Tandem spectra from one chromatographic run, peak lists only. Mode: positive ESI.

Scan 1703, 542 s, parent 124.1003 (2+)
mass_to_charge: [124.1007, 77.0920, 61.0653, 59.0685]
height: [3, 100, 1, 17]

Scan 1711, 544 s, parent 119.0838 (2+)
mass_to_charge: [73.0849, 72.0816, 56.0585, 55.0552]
height: [100, 26, 16, 5]

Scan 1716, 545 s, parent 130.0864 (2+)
mass_to_charge: [130.0865, 84.0815, 70.0661, 56.0503]
height: [44, 100, 1, 4]

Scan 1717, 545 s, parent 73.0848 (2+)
mass_to_charge: [88.1515, 88.1064, 84.2751, 84.1710, 80.5777, 80.5416, 77.1111, 77.0889, 77.0250, 77.0181, 73.0849, 70.6845, 58.0615, 57.0582, 57.0537, 56.0585, 55.0551, 54.0428]
height: [1, 1, 1, 1, 1, 1, 1, 1, 1, 1, 70, 1, 19, 6, 3, 100, 8, 4]

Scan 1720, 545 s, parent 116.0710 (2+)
mass_to_charge: [116.0710, 70.0659]
height: [28, 100]

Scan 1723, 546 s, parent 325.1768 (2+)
mass_to_charge: [325.1759, 307.1647, 300.3151, 265.1556, 225.1235, 207.1129, 165.1030, 126.0551, 125.0712, 124.0632, 101.0603, 83.0500, 82.0657, 80.0502, 59.0500, 55.0551]
height: [100, 2, 1, 1, 2, 3, 1, 6, 3, 2, 1, 1, 1, 1, 1, 8]

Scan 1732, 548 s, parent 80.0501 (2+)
mass_to_charge: [80.0502, 53.0394]
height: [100, 2]

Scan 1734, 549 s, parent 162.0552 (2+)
mass_to_charge: [162.0550, 144.0560, 144.0444, 134.0602, 117.0577, 116.0498, 107.8643, 107.0496, 106.0655, 91.0548, 89.0392, 79.0549, 58.0657]
height: [100, 1, 4, 11, 1, 12, 1, 4, 3, 1, 6, 4, 1]

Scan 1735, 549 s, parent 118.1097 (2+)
mass_to_charge: [72.0816, 57.0582, 55.0551]
height: [100, 1, 15]

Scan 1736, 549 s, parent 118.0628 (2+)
mass_to_charge: [72.0816, 57.0582, 55.0551]
height: [100, 1, 17]

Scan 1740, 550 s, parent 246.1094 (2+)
mass_to_charge: [246.1086, 200.1282, 186.0875, 152.0828, 140.0824, 132.0769, 127.0746, 100.0764, 90.0557, 87.0561, 84.5133, 71.0614, 55.0551]
height: [100, 2, 9, 1, 3, 8, 1, 1, 6, 1, 1, 3, 1]

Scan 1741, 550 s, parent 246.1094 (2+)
mass_to_charge: [246.1087, 228.0998, 200.1286, 186.0876, 184.0714, 152.0823, 140.0818, 132.0770, 126.0662, 100.0764, 90.0556, 87.0559, 80.4065, 71.0612]
height: [100, 1, 2, 9, 1, 1, 3, 8, 1, 1, 6, 1, 1, 3]

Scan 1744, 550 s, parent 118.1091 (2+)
mass_to_charge: [72.0815, 57.0581, 55.0551]
height: [100, 1, 15]

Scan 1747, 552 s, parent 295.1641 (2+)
mass_to_charge: [295.1651, 277.1188, 195.1128, 177.1019, 166.0866, 149.1076, 133.0758, 125.0711, 121.0766, 120.0810, 108.0687, 101.0603, 95.0610, 83.0498, 59.0501, 55.0551]
height: [100, 1, 8, 5, 1, 3, 2, 1, 1, 1, 1, 7, 2, 2, 2, 12]

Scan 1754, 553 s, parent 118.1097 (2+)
mass_to_charge: [72.0816, 57.0581, 55.0551]
height: [100, 1, 16]

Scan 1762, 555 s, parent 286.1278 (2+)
mass_to_charge: [286.1286, 269.1121, 268.1179, 250.1072, 238.1076, 222.1124, 195.1128, 186.0762, 168.0655, 157.0977, 150.0553, 138.0551, 124.0397, 122.0603, 120.0448, 110.0604, 109.0527, 101.0602, 94.0655, 83.0499, 59.0500, 55.0551]
height: [100, 1, 13, 3, 11, 5, 1, 2, 4, 2, 2, 3, 1, 11, 1, 2, 4, 5, 1, 2, 3, 12]

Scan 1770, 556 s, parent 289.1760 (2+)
mass_to_charge: [289.1757, 189.1235, 101.0602, 100.0762, 83.0497, 59.0500, 56.0504, 55.0551]
height: [100, 1, 5, 3, 1, 2, 1, 11]

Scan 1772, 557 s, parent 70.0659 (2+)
mass_to_charge: [70.0659, 68.0503]
height: [100, 1]

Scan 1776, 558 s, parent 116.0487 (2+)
mass_to_charge: [70.0659]
height: [100]

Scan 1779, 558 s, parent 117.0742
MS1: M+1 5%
mass_to_charge: [117.0745, 71.0692, 70.0659]
height: [36, 100, 28]

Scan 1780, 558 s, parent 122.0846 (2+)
mass_to_charge: [122.0847, 75.0764]
height: [31, 100]

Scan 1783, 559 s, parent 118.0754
mass_to_charge: [118.0756, 72.0816, 70.0659, 57.0582, 55.0551]
height: [2, 100, 5, 1, 15]

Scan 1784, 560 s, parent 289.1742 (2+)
mass_to_charge: [300.3635, 289.1756, 144.1020, 126.0915, 101.0600, 100.0762, 98.0967, 83.0497, 82.0658, 59.0500, 56.0503, 55.0551]
height: [1, 100, 2, 1, 4, 3, 1, 2, 1, 2, 1, 9]

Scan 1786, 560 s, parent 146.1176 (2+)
mass_to_charge: [146.1176, 128.1072, 101.0602, 100.1122, 84.0815, 83.0498, 59.0500, 55.0551]
height: [100, 13, 34, 1, 13, 7, 6, 21]

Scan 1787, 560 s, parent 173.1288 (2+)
mass_to_charge: [173.1293, 155.1180, 132.1024, 127.0514, 121.7674, 116.0710, 110.0603, 107.8654, 102.3931, 98.0608, 88.0398, 86.0971, 77.9317, 77.4303, 74.1720, 74.0612, 72.0816, 71.0501, 70.0660, 70.0297, 58.0660, 56.0505]
height: [5, 9, 3, 1, 1, 56, 1, 1, 1, 5, 7, 8, 1, 1, 1, 1, 100, 1, 6, 1, 8, 5]

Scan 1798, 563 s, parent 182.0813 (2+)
mass_to_charge: [182.0806, 165.0548, 147.0442, 136.0759, 123.0443, 119.0494, 118.0649, 107.0497, 105.0451, 95.0497, 91.0549]
height: [12, 70, 16, 100, 28, 21, 1, 4, 2, 18, 45]

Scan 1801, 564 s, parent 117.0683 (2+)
mass_to_charge: [71.0692, 70.0659]
height: [100, 27]

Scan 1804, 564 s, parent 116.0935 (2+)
mass_to_charge: [70.0659]
height: [100]

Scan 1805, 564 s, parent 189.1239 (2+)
mass_to_charge: [189.1233, 143.1180, 130.0868, 126.0916, 100.0763, 88.0764, 84.0814, 56.0504]
height: [32, 11, 2, 100, 5, 3, 76, 2]

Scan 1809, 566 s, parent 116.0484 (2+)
mass_to_charge: [70.0659]
height: [100]

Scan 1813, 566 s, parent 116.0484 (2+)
mass_to_charge: [70.0659]
height: [100]

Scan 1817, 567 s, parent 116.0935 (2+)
mass_to_charge: [70.0659]
height: [100]

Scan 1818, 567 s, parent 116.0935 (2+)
mass_to_charge: [70.0659]
height: [100]

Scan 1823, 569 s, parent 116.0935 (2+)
mass_to_charge: [70.0659]
height: [100]

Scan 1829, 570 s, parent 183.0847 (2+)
mass_to_charge: [183.0846, 166.0582, 165.0547, 148.0474, 137.0793, 136.0757, 124.0477, 123.0445, 120.0529, 119.0495, 108.0529, 96.0531, 95.0497, 92.0582, 91.0549]
height: [12, 85, 3, 17, 100, 15, 26, 9, 20, 4, 3, 12, 8, 38, 13]

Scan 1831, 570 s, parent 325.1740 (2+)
mass_to_charge: [325.1761, 225.1235, 207.1131, 163.0871, 161.1080, 108.0449, 107.0607, 101.0603, 83.0498, 82.0659, 80.0503, 59.0500, 55.0551]
height: [100, 3, 7, 1, 1, 1, 4, 2, 2, 4, 1, 3, 10]

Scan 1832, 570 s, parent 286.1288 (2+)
mass_to_charge: [286.1285, 268.1179, 250.1078, 238.1074, 222.1119, 186.0760, 168.0656, 150.0551, 138.0549, 124.0398, 122.0603, 110.0603, 109.0527, 101.0602, 94.0658, 83.0498, 59.0500, 55.0551]
height: [100, 14, 3, 12, 4, 2, 4, 2, 4, 1, 12, 2, 4, 5, 1, 2, 3, 13]

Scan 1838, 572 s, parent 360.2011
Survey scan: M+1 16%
mass_to_charge: [116.0709, 70.0659]
height: [100, 42]

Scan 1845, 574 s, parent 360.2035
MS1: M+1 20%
mass_to_charge: [116.0710, 70.0659]
height: [100, 46]

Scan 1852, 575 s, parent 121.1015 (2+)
mass_to_charge: [131.7700, 121.1015, 107.8802, 107.0535, 105.0706, 105.0451, 103.0550, 96.3326, 95.0496, 93.0705, 91.0547, 86.3678, 79.9154, 79.0550, 77.9463, 76.5767, 75.0763, 74.0792, 74.0730, 73.3273, 67.0551, 55.0551]
height: [2, 100, 2, 2, 2, 3, 7, 2, 4, 71, 12, 2, 2, 66, 2, 2, 3, 8, 43, 2, 40, 3]

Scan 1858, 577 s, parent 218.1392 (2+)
mass_to_charge: [218.1386, 201.0869, 200.1281, 200.1059, 172.1331, 172.0968, 154.1220, 126.0915, 118.0866, 112.0763, 101.0603, 100.0764, 90.0556, 84.0816, 84.0450, 83.0498, 82.0659, 72.0814, 70.0658, 59.0499, 56.0503, 55.0551]
height: [100, 2, 4, 1, 2, 2, 2, 1, 4, 1, 4, 5, 1, 1, 1, 2, 4, 2, 1, 2, 2, 11]

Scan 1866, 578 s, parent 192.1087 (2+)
mass_to_charge: [192.1082, 175.0966, 174.0850, 164.1159, 156.0746, 150.1009, 146.0813, 145.0997, 132.0891, 130.0678, 127.0763, 116.0889, 114.0730, 111.0650, 101.0698, 98.0783, 92.0579, 84.7263, 80.9608, 70.0561]
height: [16, 6, 82, 8, 15, 1, 4, 100, 2, 28, 21, 1, 4, 1, 17, 42, 1, 1, 1, 1]

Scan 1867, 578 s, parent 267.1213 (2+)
mass_to_charge: [267.1196, 167.0805, 121.0759, 118.9661, 101.0598, 87.9896, 86.3631, 84.1369, 84.1136, 84.0441, 84.0370, 83.9306, 80.3446, 77.9414, 76.9576, 76.9492, 76.8906, 76.8733, 76.8290, 73.6550, 58.9332, 55.0550]
height: [100, 2, 1, 1, 1, 1, 1, 1, 1, 1, 1, 1, 1, 1, 1, 1, 1, 1, 1, 1, 1, 1]

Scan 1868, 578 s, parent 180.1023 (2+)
mass_to_charge: [180.1020, 163.1329, 162.0770, 107.8807, 101.0602, 92.0523, 87.8095, 86.3621, 83.9273, 83.8950, 83.8730, 83.8603, 83.6908, 83.0499, 80.0502, 76.7496, 76.7378, 76.7013, 73.5045, 59.0500, 56.9656, 55.0551]
height: [100, 1, 1, 1, 27, 1, 1, 1, 1, 1, 2, 1, 1, 7, 59, 1, 1, 1, 1, 6, 3, 21]

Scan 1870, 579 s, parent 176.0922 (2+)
mass_to_charge: [176.0919, 158.1176, 158.0812, 140.1068, 140.0715, 130.0864, 116.0707, 112.1123, 101.0600, 98.0606, 95.0499, 94.0656, 87.0446, 80.8667, 77.3897, 76.0763, 70.0658, 69.0344, 68.0503, 67.0551, 58.0660, 55.0551]
height: [100, 4, 15, 8, 1, 4, 5, 2, 4, 20, 2, 1, 2, 1, 2, 2, 6, 2, 2, 1, 3, 4]

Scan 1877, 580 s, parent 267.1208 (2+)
mass_to_charge: [267.1191, 212.4066, 181.0966, 167.0809, 154.4712, 101.0596, 89.3688, 87.0441, 86.3721, 85.3564, 85.3510, 85.3300, 85.3142, 81.6032, 81.5781, 78.1828, 78.1435, 78.1278, 78.0927, 78.0602, 78.0200, 55.0550]
height: [100, 1, 1, 3, 1, 2, 1, 1, 1, 1, 1, 1, 1, 1, 1, 1, 1, 1, 1, 1, 1, 2]

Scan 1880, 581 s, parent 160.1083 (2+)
mass_to_charge: [160.1086, 143.0821, 142.0864, 125.0711, 125.0601, 124.0759, 118.0865, 114.0918, 107.0496, 104.0712, 101.0600, 100.0762, 98.0607, 96.0813, 87.0447, 82.0659, 79.0550, 74.0720, 69.0343, 60.0816, 57.0455, 55.0551]
height: [100, 2, 20, 2, 6, 10, 15, 3, 4, 2, 4, 11, 4, 6, 12, 2, 6, 4, 3, 4, 4, 5]

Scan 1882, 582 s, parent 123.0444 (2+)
mass_to_charge: [138.5664, 123.0447, 112.0412, 105.0449, 95.0497, 91.8861, 86.3649, 83.7294, 83.7241, 83.6361, 83.6102, 83.5885, 83.5076, 79.9107, 77.9429, 77.0397, 76.5724, 76.4560, 73.2941, 58.9371, 54.1274, 53.0397]
height: [1, 42, 1, 11, 100, 2, 2, 1, 2, 2, 1, 2, 1, 1, 2, 5, 1, 2, 1, 1, 2, 7]

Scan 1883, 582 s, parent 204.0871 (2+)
mass_to_charge: [204.0854, 186.0760, 168.0655, 158.0812, 144.1019, 144.0657, 140.0708, 138.0550, 126.0918, 126.0552, 112.0758, 98.0972, 98.0608, 97.0291, 96.0450, 84.0450, 80.0496, 70.0660, 69.0343, 68.0502, 60.0453, 55.0552]
height: [34, 27, 22, 51, 28, 38, 16, 100, 6, 36, 11, 7, 9, 5, 24, 12, 3, 3, 3, 14, 3, 10]

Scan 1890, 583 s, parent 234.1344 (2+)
mass_to_charge: [234.1339, 217.1180, 216.1245, 216.0870, 198.0961, 198.0768, 188.0926, 170.0814, 144.9934, 134.0812, 126.0552, 107.8753, 101.0603, 100.0761, 98.0603, 86.0605, 83.0498, 70.0659, 69.0343, 68.0503, 59.0500, 55.0551]
height: [100, 4, 9, 2, 3, 1, 5, 6, 2, 4, 3, 1, 3, 1, 5, 4, 1, 4, 1, 1, 2, 10]

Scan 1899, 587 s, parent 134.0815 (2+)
mass_to_charge: [134.0812, 119.6664, 116.0710, 113.3923, 98.0970, 96.2264, 88.7009, 88.4606, 88.0763, 84.4585, 80.8867, 80.7490, 77.5219, 77.2787, 77.2537, 74.0276, 70.0659, 68.0503, 65.4001, 63.4951, 58.9351, 54.1269]
height: [17, 1, 12, 1, 4, 2, 1, 1, 100, 1, 1, 1, 1, 2, 2, 1, 27, 2, 1, 1, 2, 2]

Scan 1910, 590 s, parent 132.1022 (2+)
mass_to_charge: [149.0919, 132.1020, 114.0915, 107.8745, 101.4670, 87.9399, 87.0447, 86.3601, 86.0971, 83.9931, 83.9585, 76.8457, 76.7388, 73.4920, 69.0707, 53.1486]
height: [1, 8, 1, 2, 1, 1, 1, 1, 100, 1, 1, 1, 1, 1, 8, 1]

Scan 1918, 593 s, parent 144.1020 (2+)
mass_to_charge: [144.1020, 127.0756, 126.0917, 109.0652, 108.0812, 98.0605, 91.0547, 81.0706, 79.0550, 67.0549]
height: [100, 38, 3, 17, 1, 2, 2, 37, 17, 2]

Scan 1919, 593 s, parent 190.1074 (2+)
mass_to_charge: [190.1075, 172.0963, 154.0863, 144.1020, 132.1265, 131.0341, 126.0916, 101.0602, 98.0969, 90.0556, 85.0291, 83.0499, 82.0658, 77.9396, 70.0659, 69.0705, 60.0816, 59.0738, 59.0501, 58.0660, 56.0502, 55.0551]
height: [100, 3, 5, 24, 1, 2, 38, 24, 12, 12, 8, 4, 1, 1, 2, 1, 11, 2, 3, 7, 1, 18]

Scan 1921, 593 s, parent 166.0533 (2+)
mass_to_charge: [166.0532, 149.0267, 120.0810, 102.0554, 84.0451, 75.0270, 74.0607, 74.0244, 65.0064, 56.0503]
height: [30, 20, 5, 18, 2, 27, 3, 100, 1, 31]

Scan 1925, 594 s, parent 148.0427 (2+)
mass_to_charge: [148.0427, 133.0194, 130.0863, 120.0117, 102.0917, 102.0377, 102.0013, 88.0222, 74.0067]
height: [100, 1, 2, 59, 2, 2, 16, 8, 76]

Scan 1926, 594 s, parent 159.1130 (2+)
mass_to_charge: [159.1122, 141.1011, 131.0495, 118.0869, 110.0604, 103.0546, 102.0555, 88.0402, 84.0451, 72.0817, 70.0659, 60.0454, 58.0660, 56.0503, 55.0551]
height: [11, 3, 4, 1, 1, 3, 66, 3, 12, 4, 1, 2, 100, 1, 1]

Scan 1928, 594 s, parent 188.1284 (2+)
mass_to_charge: [188.1283, 170.1176, 170.0813, 142.0866, 126.0915, 124.0372, 101.0602, 98.0608, 96.0061, 88.0765, 83.0499, 70.0659, 59.0500, 55.0551]
height: [100, 4, 1, 1, 3, 4, 4, 1, 1, 4, 2, 11, 2, 11]

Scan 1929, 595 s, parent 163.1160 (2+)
mass_to_charge: [163.1161, 153.0210, 145.0690, 117.0745, 104.0426, 103.0954, 103.0393, 102.0917, 99.0637, 89.0604, 86.0324, 85.0292, 84.5561, 84.5109, 84.4505, 77.3602, 77.3251, 71.0450, 70.6960, 61.0849, 60.0816, 57.0709]
height: [100, 1, 1, 1, 8, 3, 6, 1, 1, 2, 3, 4, 1, 1, 1, 1, 1, 1, 1, 5, 7, 2]

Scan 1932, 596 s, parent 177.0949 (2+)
mass_to_charge: [177.0961, 159.1211, 141.1105, 131.0899, 113.1159, 113.0795, 102.0635, 101.0602, 88.0480, 87.0447, 84.0530, 83.0499, 77.0798, 76.0764, 71.0693, 70.0659, 60.0533, 59.0693, 59.0500, 58.0660, 56.0584, 55.0551]
height: [24, 44, 100, 6, 27, 18, 30, 20, 7, 6, 6, 5, 7, 15, 6, 6, 6, 11, 10, 19, 31, 27]

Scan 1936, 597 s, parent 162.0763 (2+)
mass_to_charge: [162.0765, 144.0656, 116.0708, 103.0395, 102.0919, 102.0556, 98.0606, 85.0291, 70.0659, 60.0816, 59.0739, 58.0660, 57.0343, 56.0503]
height: [19, 15, 28, 100, 44, 17, 32, 54, 6, 91, 5, 10, 12, 10]

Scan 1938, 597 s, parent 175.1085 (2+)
mass_to_charge: [175.1074, 158.0815, 157.0966, 131.7828, 129.1024, 129.0748, 116.0708, 115.0871, 112.0761, 98.0607, 86.3577, 86.0606, 83.9807, 83.9242, 83.9037, 80.2881, 77.9407, 76.8345, 70.6935, 70.0659, 56.0504, 54.1244]
height: [43, 44, 3, 2, 9, 3, 13, 7, 100, 17, 2, 3, 2, 2, 2, 2, 2, 2, 2, 87, 8, 2]

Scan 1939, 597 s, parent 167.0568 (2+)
mass_to_charge: [167.0566, 150.0301, 139.0755, 121.0846, 111.0807, 103.0589, 102.0554, 96.4934, 93.0705, 87.7735, 87.7246, 83.0860, 76.6959, 76.6555, 76.0305, 76.0263, 75.0276, 74.0607, 74.0244, 57.0537, 56.0503, 55.0187]
height: [43, 27, 15, 3, 8, 19, 9, 1, 2, 1, 1, 2, 1, 1, 20, 4, 68, 1, 100, 26, 25, 4]

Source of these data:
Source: Homo sapiens
Mass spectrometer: Thermo Q Exactive HF hybrid Orbitrap
Sample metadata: material: feces; clinical group: peanut allergic; chromatography: HILIC; SeQuant ZIC-pHILIC (150 x 2.1 mm,5um); allergic infant: Allergic 8 yrs
Dataset: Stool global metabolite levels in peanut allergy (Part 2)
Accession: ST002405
